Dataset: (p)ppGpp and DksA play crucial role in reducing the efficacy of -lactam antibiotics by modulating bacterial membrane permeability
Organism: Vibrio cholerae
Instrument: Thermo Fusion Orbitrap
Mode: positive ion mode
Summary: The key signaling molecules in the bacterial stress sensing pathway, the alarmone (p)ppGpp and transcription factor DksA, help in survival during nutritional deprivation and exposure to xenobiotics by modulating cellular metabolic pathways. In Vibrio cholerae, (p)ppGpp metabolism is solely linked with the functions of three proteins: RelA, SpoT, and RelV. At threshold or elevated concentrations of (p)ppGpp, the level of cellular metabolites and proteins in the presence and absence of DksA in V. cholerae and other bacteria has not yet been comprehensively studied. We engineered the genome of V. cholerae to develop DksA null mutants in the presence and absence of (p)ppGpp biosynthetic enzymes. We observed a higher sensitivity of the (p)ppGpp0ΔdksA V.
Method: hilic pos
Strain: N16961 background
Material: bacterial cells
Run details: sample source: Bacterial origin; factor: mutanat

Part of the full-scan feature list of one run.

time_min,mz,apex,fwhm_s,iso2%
12.11,83.0857,8.0e3,89,-
12.11,215.1254,4.7e3,52,-
12.11,582.6119,4.4e3,45,-
12.14,197.1536,5.3e3,108,-
12.14,188.1281,4.6e3,55,-
12.14,310.2014,4.4e3,27,-
12.17,508.6791,5.7e3,133,-
12.17,213.8472,5.2e3,117,-
12.17,450.6160,5.1e3,66,-
12.17,382.7050,4.8e3,16,-
12.20,536.6035,5.0e3,76,-
12.20,355.0115,4.4e3,98,-
12.23,132.1496,4.6e3,55,-
12.26,94.9297,5.2e4,387,-
12.26,362.7145,5.7e3,57,-
12.29,323.2987,6.8e3,46,-
12.29,351.3300,4.6e3,80,-
12.29,181.1223,4.4e3,27,-
12.32,280.2757,4.6e3,14,-
12.35,195.1223,7.8e3,12,-
12.35,468.5818,6.7e3,119,-
12.35,538.1627,5.7e3,64,-
12.38,138.9195,4.6e3,39,-
12.38,235.1904,4.6e3,62,-
12.38,334.8647,4.5e3,44,-
12.41,136.0619,3.4e4,461,-
12.41,195.1222,7.5e3,16,-
12.41,408.6261,6.4e3,135,-
12.41,328.7356,6.3e3,229,-
12.41,544.6557,4.9e3,67,-
12.44,392.6577,6.6e3,277,-
12.47,324.7115,4.8e3,100,-
12.50,234.8398,4.9e3,64,-
12.50,420.6730,4.4e3,21,-
12.56,433.2417,5.1e3,94,-
12.56,336.7879,4.6e3,103,-
12.59,378.6809,5.2e3,172,-
12.59,199.1917,4.5e3,68,-
12.62,101.0962,6.6e3,600,-
12.62,253.1800,4.5e3,28,-
12.62,155.1067,4.4e3,30,-
12.67,176.0932,5.8e3,320,-
12.67,473.2648,4.8e3,61,-
12.70,276.2533,7.2e3,32,-
12.73,406.7436,5.0e3,41,-
12.76,562.6274,5.8e3,137,-
12.76,584.6092,5.4e3,52,-
12.76,185.1173,5.0e3,153,-
12.76,214.8500,4.4e3,19,-
12.79,195.1228,8.3e3,21,-
12.82,221.1384,5.8e3,156,-
12.82,408.7412,4.6e3,53,-
12.88,175.1329,1.2e4,351,-
12.91,308.7720,7.3e3,231,-
12.91,309.2466,6.3e3,98,-
12.91,538.1627,5.2e3,78,-
12.91,310.8203,4.7e3,132,-
12.94,195.1226,9.1e3,7,-
12.94,588.6513,5.2e3,119,-
12.97,474.6030,5.0e3,35,-
12.97,238.1802,4.8e3,32,-
12.97,118.0686,4.7e3,55,-
13.00,348.7591,5.3e3,160,-
13.00,520.6294,4.8e3,27,-
13.00,378.6750,4.4e3,50,-
13.03,170.1288,5.5e3,48,-
13.06,137.0459,6.9e3,43,-
13.06,125.1074,4.7e3,100,-
13.06,153.0911,4.6e3,46,-
13.09,195.1225,8.2e3,7,-
13.09,610.6330,5.4e3,30,-
13.09,183.1016,5.0e3,37,-
13.12,376.7880,5.6e3,188,-
13.12,392.6517,5.4e3,117,-
13.12,374.7438,4.6e3,69,-
13.12,214.8499,4.5e3,9,-
13.15,166.0518,4.5e3,48,-
13.18,263.2494,1.0e4,222,-
13.18,392.2877,5.3e3,22,-
13.18,243.2319,4.6e3,27,-
13.21,195.1223,5.8e3,13,-
13.21,442.6550,4.9e3,61,-
13.24,181.0285,4.8e4,561,-
13.24,204.2264,5.5e3,48,-
13.24,262.9780,4.4e3,87,-
13.26,524.6531,5.4e3,25,-
13.30,203.0811,3.0e4,7,-
13.30,203.0855,1.6e4,148,-
13.30,469.2771,5.5e3,52,-
13.30,468.6788,4.8e3,50,-
13.33,426.6944,7.3e3,197,-
13.33,227.1754,5.5e3,307,-
13.33,236.8314,5.4e3,27,-
13.33,436.6471,4.4e3,66,-
13.36,74.0966,3.0e4,71,-
13.36,151.0965,1.2e4,164,-
13.36,253.2163,4.4e3,22,-
13.39,122.0894,6.9e3,254,-
13.42,97.1013,4.5e3,48,-
13.45,324.7114,4.5e3,68,-
13.48,232.8418,1.1e4,348,-
13.48,248.1856,4.5e3,20,-
13.51,684.5652,4.5e3,69,-
13.54,71.0857,1.4e4,490,-
13.54,199.0390,1.2e4,114,-
13.56,96.9279,1.0e4,694,-
13.59,118.0945,7.5e3,83,-
13.59,246.7895,5.8e3,50,-
13.59,394.3470,5.6e3,142,-
13.59,284.8054,4.9e3,21,-
13.62,165.0509,2.4e4,704,-
13.62,560.6299,5.1e3,64,-
13.62,104.0788,5.1e3,316,-
13.62,378.6750,4.8e3,43,-
13.65,195.1228,8.8e3,11,-
13.65,252.9189,5.3e3,172,-
13.68,134.0635,6.8e3,18,-
13.68,362.7145,6.6e3,34,-
13.68,611.1848,5.3e3,193,-
13.68,584.6091,4.5e3,57,-
13.71,482.6555,4.6e3,80,-
13.80,174.1601,3.6e4,108,-
13.80,546.6532,6.1e3,170,-
13.80,315.2122,5.1e3,48,-
13.80,596.7034,4.5e3,32,-
13.83,255.2431,7.5e3,94,-
13.83,115.0885,5.6e3,119,-
13.86,345.0871,4.6e3,170,-
13.89,252.8627,5.1e3,12,-
13.89,310.8203,4.5e3,82,-
13.95,278.9556,9.4e3,153,-
13.95,263.2489,6.8e3,16,-
13.95,346.7406,4.4e3,32,-
13.98,160.0455,4.9e3,11,-
14.01,294.9294,2.2e4,527,-
14.01,248.2302,4.8e3,64,-
14.04,421.3223,7.4e3,151,-
14.04,408.7411,4.7e3,37,-
14.10,406.7436,4.7e3,53,-
14.10,474.6032,4.6e3,48,-
14.13,284.8053,4.9e3,19,-
14.16,608.6357,5.7e3,19,-
14.16,610.6330,5.1e3,60,-
14.16,544.6559,4.5e3,16,-
14.19,276.2534,7.3e3,16,-
14.21,334.8647,5.4e3,254,-
14.24,312.7616,5.2e3,28,-
14.24,485.0733,4.4e3,35,-
14.27,218.9432,5.2e3,53,-
14.30,250.8079,1.8e4,646,-
14.30,173.1172,4.4e3,66,-
14.33,124.0394,3.3e4,424,-
14.33,484.0761,5.6e3,122,-
14.33,153.0910,4.8e3,7,-
14.33,320.2796,4.4e3,25,-
14.39,195.1228,1.0e4,28,-
14.39,536.6034,4.5e3,57,-
14.42,196.9524,1.3e4,415,-
14.42,257.2476,9.1e3,187,-
14.42,510.6767,4.5e3,112,-
14.45,118.0864,1.6e4,724,-
14.48,199.0390,1.4e4,331,-
14.48,368.8621,5.4e3,159,-
14.48,306.2721,4.5e3,90,-
14.51,95.0605,4.4e3,27,-
14.54,263.2493,8.5e3,60,-
14.57,276.8317,6.6e3,37,-
14.60,444.4050,7.0e3,186,-
14.60,127.0867,4.4e3,64,-
14.63,141.0911,4.8e3,85,-
14.63,188.1281,4.7e3,50,-
14.63,538.1627,4.5e3,16,-
14.66,132.1020,9.9e3,511,-
14.69,195.1225,8.5e3,9,-
14.69,268.1041,5.8e3,687,-
14.72,288.7819,4.6e3,55,-
14.72,283.2632,4.4e3,25,-
14.75,174.1125,4.4e3,67,-
14.81,195.1227,7.6e3,9,-
14.81,226.1591,7.1e3,37,-
14.81,326.8515,5.8e3,347,-
14.81,408.6262,5.7e3,124,-
14.81,472.5766,4.6e3,25,-
14.83,211.1693,5.2e3,97,-
14.83,143.0816,5.2e3,34,-
14.83,246.8406,4.5e3,55,-
14.86,248.2302,6.3e3,28,-
14.86,570.6796,5.4e3,90,-
14.89,450.7206,5.9e3,83,-
14.89,280.2759,4.6e3,35,-
14.89,331.0450,4.4e3,53,-
14.92,289.2375,8.4e3,34,-
14.95,356.7724,4.5e3,27,-
14.95,187.0965,4.5e3,18,-
14.95,125.1074,4.4e3,135,-
14.98,195.1227,7.3e3,9,-
15.04,372.8301,4.7e3,23,-
15.10,398.6440,5.1e3,44,-
15.16,420.3191,3.2e4,708,-
15.16,294.7900,4.4e3,126,-
